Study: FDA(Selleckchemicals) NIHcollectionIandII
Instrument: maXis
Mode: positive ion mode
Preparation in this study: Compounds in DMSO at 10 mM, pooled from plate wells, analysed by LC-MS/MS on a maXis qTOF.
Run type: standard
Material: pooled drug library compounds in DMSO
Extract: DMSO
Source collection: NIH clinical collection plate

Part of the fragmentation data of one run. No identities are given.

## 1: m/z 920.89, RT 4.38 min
90.98 43
158.97 37
193.98 32
227.96 33
291.94 34
318.93 59
351.97 34
453.96 46
489.91 36
491.90 35
492.89 36
493.92 43
509.91 34
510.67 36
527.68 31
565.96 32
605.96 41
655.43 37
678.03 31
789.95 33
790.00 41
791.98 45
887.04 41
890.66 32
916.00 34
918.88 50
919.01 48
920.88 100

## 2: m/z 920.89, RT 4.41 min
75.19 48
142.97 48
161.99 47
173.98 44
193.97 48
226.95 55
235.11 58
293.88 44
324.86 43
343.94 48
346.93 71
348.95 45
394.97 45
451.96 42
489.91 36
493.91 58
507.94 50
604.96 43
677.98 57
681.04 49
722.98 45
742.71 41
789.98 86
830.78 58
870.32 41
877.63 48
918.88 48
920.89 100

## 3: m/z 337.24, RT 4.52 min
69.84 7
76.08 5
158.96 5
172.06 5
201.87 4
230.27 4
257.56 5
259.00 4
275.83 5
279.19 4
286.94 5
288.93 5
304.06 6
337.24 100
337.29 10
337.34 5

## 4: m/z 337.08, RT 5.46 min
191.11 7
212.09 7
284.42 6
298.89 7
313.84 5
337.07 100
337.16 5
337.24 10

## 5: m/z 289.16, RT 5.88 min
53.22 2
108.20 2
150.50 1
157.46 1
177.03 6
211.12 2
213.33 1
222.91 1
227.73 1
230.29 1
233.09 35
234.09 3
235.09 1
244.14 1
245.15 2
251.07 2
259.50 1
262.89 1
273.22 1
287.15 2
289.08 1
289.15 100
289.22 2

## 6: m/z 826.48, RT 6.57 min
158.75 4
387.25 7
443.24 10
444.25 4
461.25 15
462.25 6
463.26 4
505.24 9
506.24 9
563.79 4
581.38 4
607.40 5
616.31 15
617.31 13
618.50 5
625.41 8
643.44 4
653.29 4
653.41 5
654.40 10
671.41 7
672.41 5
715.40 4
716.40 4
808.48 6
809.46 4
810.45 4
826.47 100

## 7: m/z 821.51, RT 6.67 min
221.13 13
353.48 13
387.25 17
415.25 21
443.25 26
457.80 13
461.25 31
487.23 29
505.24 34
552.34 14
559.71 16
588.31 21
589.44 15
616.31 100
617.31 14
625.40 17
625.49 13
635.38 18
653.40 28
671.41 17
672.42 15
679.39 20
697.38 27
715.41 17
755.81 14
758.42 15
782.50 14
808.46 16

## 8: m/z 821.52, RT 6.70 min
100.39 14
203.25 15
226.95 15
292.15 15
359.21 14
403.24 16
415.24 16
431.23 22
433.25 19
443.24 30
459.23 15
473.83 14
477.26 14
487.23 30
505.25 97
506.25 15
607.40 24
616.31 100
617.31 16
625.40 40
635.39 36
635.47 14
641.39 22
653.40 16
679.37 13
689.69 15
697.40 33
808.46 28

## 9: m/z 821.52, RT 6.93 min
411.22 7
415.25 28
431.24 10
443.24 44
459.24 11
459.32 7
461.24 7
487.23 17
505.24 28
572.32 10
572.43 8
575.27 7
588.31 12
598.29 9
607.39 17
616.31 100
617.31 22
625.40 20
635.40 12
641.41 8
653.40 22
654.41 8
671.41 10
679.37 10
697.39 14
715.41 22
808.45 22
809.47 8

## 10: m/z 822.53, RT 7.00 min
266.11 8
415.25 21
416.25 8
433.25 11
443.24 32
459.23 7
487.23 39
505.24 38
506.25 15
544.34 7
588.31 10
598.31 8
607.40 10
608.41 11
616.31 100
617.32 32
621.38 9
625.41 18
635.39 11
636.39 8
653.40 26
654.41 9
671.41 10
679.38 17
697.39 14
698.39 11
715.41 20
808.46 40

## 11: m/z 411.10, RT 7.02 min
235.17 4
260.82 4
263.33 4
266.12 5
279.54 3
291.12 3
299.64 3
314.88 3
371.16 3
372.17 3
373.19 3
382.90 4
388.72 4
403.56 3
411.09 100

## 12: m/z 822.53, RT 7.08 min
387.25 8
415.24 12
433.26 6
443.24 17
459.24 7
461.25 8
462.25 8
487.23 20
505.24 33
506.24 8
572.31 6
588.31 17
607.40 9
616.31 100
617.31 31
625.41 12
635.39 19
636.39 7
653.40 13
654.40 9
671.41 6
679.38 8
697.39 13
715.40 12
716.40 6
768.46 10
808.46 19
809.46 6

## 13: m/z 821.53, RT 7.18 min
226.95 9
387.25 9
388.26 8
415.25 12
443.24 9
444.25 9
461.24 12
477.24 8
487.23 21
505.24 40
506.25 9
516.27 8
572.33 8
576.33 13
588.31 10
591.41 7
607.39 16
616.31 100
617.31 20
625.41 20
635.39 10
653.41 11
671.42 11
679.37 17
697.39 22
715.39 10
769.48 11
808.45 21

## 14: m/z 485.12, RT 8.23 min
158.97 3
194.94 2
265.96 3
283.17 2
288.92 2
299.89 2
322.15 3
330.93 2
356.83 2
370.95 3
382.94 2
402.19 2
442.19 2
482.30 2
483.59 2
484.93 3
485.01 2
485.11 100

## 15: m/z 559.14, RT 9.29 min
112.50 1
216.92 1
218.91 1
223.06 2
226.95 3
269.95 1
288.92 2
309.98 1
354.89 1
359.05 1
373.10 1
379.92 2
415.71 1
422.87 1
452.30 1
545.92 1
554.95 2
556.40 1
557.41 1
558.93 1
559.13 100
559.22 4
559.39 4
559.50 1
559.53 2

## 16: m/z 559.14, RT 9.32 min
216.92 6
226.95 6
285.06 5
288.92 9
301.21 5
302.21 6
325.24 7
335.55 5
353.79 5
371.10 5
398.86 5
424.90 6
498.63 5
541.39 6
556.11 5
556.35 7
557.32 5
559.13 100
559.24 5
559.32 8
559.39 8

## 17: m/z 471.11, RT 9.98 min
116.05 4
128.14 4
128.50 5
133.98 4
135.01 7
136.94 4
172.12 36
200.95 5
216.92 4
268.02 3
270.95 5
270.99 6
286.04 5
442.40 5
469.07 6
469.31 3
471.11 100
471.16 7
471.33 10

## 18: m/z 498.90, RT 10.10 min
158.96 13
226.95 100
227.95 8
233.08 7
239.17 9
294.94 6
295.94 7
362.92 19
363.93 7
364.12 9
430.91 15
431.92 7
433.03 9
451.88 7
457.39 7
496.32 8
496.83 7
497.08 7
497.30 7
497.38 9

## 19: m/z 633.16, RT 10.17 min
86.03 5
158.96 7
160.97 4
224.06 4
226.95 13
230.92 3
243.95 4
293.18 4
294.20 4
294.94 4
297.07 4
362.93 11
363.93 4
430.92 21
432.91 3
496.08 4
498.90 5
524.86 3
539.71 3
543.88 3
588.97 4
598.89 3
599.54 4
606.11 3
631.44 4
633.15 100
633.43 6
633.54 3

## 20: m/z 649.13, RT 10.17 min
158.97 7
226.95 9
238.90 6
325.63 7
362.93 6
375.22 7
379.91 5
446.88 6
447.91 20
496.17 8
512.91 6
515.89 6
573.74 7
582.46 6
649.12 100

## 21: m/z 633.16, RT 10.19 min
158.96 5
160.97 2
224.06 2
226.95 8
228.96 2
290.64 2
294.94 1
298.10 2
357.08 3
362.93 17
363.93 2
373.10 2
383.03 2
413.86 1
430.09 2
430.92 6
432.08 2
457.35 1
469.41 2
498.91 2
598.39 3
625.00 1
629.63 2
631.44 2
632.78 1
633.03 2
633.15 100
633.41 4

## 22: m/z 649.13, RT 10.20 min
135.01 7
214.04 9
226.95 7
244.92 8
362.93 5
381.07 7
430.92 11
442.87 9
446.89 7
447.90 8
554.37 8
566.88 6
568.45 9
605.78 8
614.36 7
647.43 6
649.13 100
649.23 6

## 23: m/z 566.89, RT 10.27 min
96.42 7
158.96 23
193.97 7
226.95 100
227.96 14
228.95 7
243.94 6
277.14 7
277.18 7
294.94 19
362.93 45
430.92 47
431.92 11
459.32 6
495.78 8
497.61 11
498.90 10
502.88 8
528.77 7
532.35 5
532.85 8
533.31 9
533.36 9
566.84 8
566.93 10
566.98 10

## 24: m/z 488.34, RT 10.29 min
164.91 8
216.92 7
226.95 13
235.13 6
247.94 8
276.93 6
277.14 6
315.22 8
332.18 6
351.21 7
421.23 6
425.83 6
442.94 7
452.78 6
473.82 6
477.83 7
485.23 6
485.30 6
485.33 6
486.12 5
486.36 4
488.33 100
488.53 6
488.62 6

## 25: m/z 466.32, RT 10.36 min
128.15 9
128.44 11
133.08 7
135.00 8
158.97 9
178.11 9
189.01 7
232.12 11
242.93 7
243.95 7
292.95 6
329.19 8
329.24 8
353.27 7
362.93 6
397.30 7
399.20 8
463.23 7
466.32 100
466.53 26

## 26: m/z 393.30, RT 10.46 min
188.99 8
190.99 12
196.11 8
220.93 8
281.17 8
335.16 10
354.93 9
373.17 10
391.18 6
391.22 9
393.20 15
393.29 100

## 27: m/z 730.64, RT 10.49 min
45.75 3
129.98 3
132.00 4
158.96 6
184.07 3
221.61 4
226.95 13
281.17 4
282.17 3
320.87 3
333.41 3
335.47 3
341.28 3
360.33 8
362.92 4
364.70 3
392.83 3
393.30 100
394.30 23
394.51 3
395.30 6
405.84 3
420.89 3
430.92 6
434.33 4
461.93 3
581.06 3
699.00 4

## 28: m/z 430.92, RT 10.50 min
56.55 5
158.96 19
162.01 6
164.99 6
179.01 5
195.00 5
226.95 100
227.95 6
228.95 6
294.94 6
295.94 8
297.10 6
347.27 8
360.33 8
361.33 9
362.93 5
393.29 12
411.13 6
428.31 4
429.24 4
429.32 6
431.23 6

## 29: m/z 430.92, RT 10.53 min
158.96 14
159.96 4
188.10 4
226.95 100
227.09 5
227.96 8
228.95 3
293.89 5
294.94 10
311.29 4
321.28 5
327.20 5
360.32 5
362.93 7
428.24 8
428.31 4
429.16 4
429.24 5
429.32 4
431.23 5

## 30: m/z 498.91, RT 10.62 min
85.67 4
90.98 5
136.02 4
147.98 4
158.96 13
200.12 4
212.76 4
219.11 3
226.95 100
227.03 3
227.96 11
229.04 4
292.96 6
294.94 12
362.93 45
364.99 4
397.30 3
430.92 4
439.31 4
460.16 3
467.29 4
468.30 4
488.93 4
496.30 4
496.80 8
497.32 4
497.38 4
499.25 4
